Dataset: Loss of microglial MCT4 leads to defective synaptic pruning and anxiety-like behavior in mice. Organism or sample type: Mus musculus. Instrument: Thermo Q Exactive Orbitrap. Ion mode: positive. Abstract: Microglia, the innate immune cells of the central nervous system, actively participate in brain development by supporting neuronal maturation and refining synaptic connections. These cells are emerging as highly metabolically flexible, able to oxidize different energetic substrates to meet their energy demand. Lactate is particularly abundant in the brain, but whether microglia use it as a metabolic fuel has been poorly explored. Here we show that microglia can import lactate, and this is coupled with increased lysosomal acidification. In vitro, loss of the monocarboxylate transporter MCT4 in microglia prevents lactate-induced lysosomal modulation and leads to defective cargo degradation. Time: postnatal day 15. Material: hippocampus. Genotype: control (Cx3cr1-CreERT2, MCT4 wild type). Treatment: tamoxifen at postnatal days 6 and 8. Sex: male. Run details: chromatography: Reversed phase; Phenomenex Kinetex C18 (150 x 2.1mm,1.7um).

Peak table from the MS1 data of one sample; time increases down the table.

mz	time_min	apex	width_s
215.983	4.41	3.9e4	8
144.066	4.41	3.9e4	3
97.040	4.41	3.5e4	4
237.938	4.41	3.4e4	2
141.051	4.42	3.9e4	10
105.520	4.42	3.7e4	5
83.086	4.42	3.5e4	3
160.966	4.42	3.3e4	3
307.083	4.42	4.0e4	3
90.530	4.42	3.4e4	4
184.486	4.43	4.3e4	5
140.982	4.43	3.0e4	3
111.081	4.43	2.9e4	5
112.956	4.44	4.6e4	8
151.112	4.44	3.7e4	5
141.964	4.44	3.4e4	6
261.037	4.44	3.3e4	2
110.017	4.44	1.2e5	3
72.009	4.44	3.6e4	5
85.029	4.44	2.9e4	4
89.008	4.45	3.8e4	3
149.953	4.45	2.4e4	2
90.009	4.45	1.9e5	4
103.037	4.45	4.4e4	11
131.980	4.45	4.1e4	6
195.101	4.45	3.8e4	2
137.000	4.45	3.7e4	2
144.024	4.45	3.6e4	13
97.534	4.45	3.3e4	3
143.107	4.45	3.1e4	3
226.016	4.45	2.8e4	2
104.107	4.46	4.5e4	6
201.973	4.46	3.3e4	3
220.891	4.46	3.0e4	4
188.458	4.46	3.0e4	2
125.973	4.46	2.9e4	8
213.185	4.46	2.5e4	2
182.977	4.47	8.9e4	8
159.966	4.47	7.1e4	3
153.128	4.47	3.4e4	6
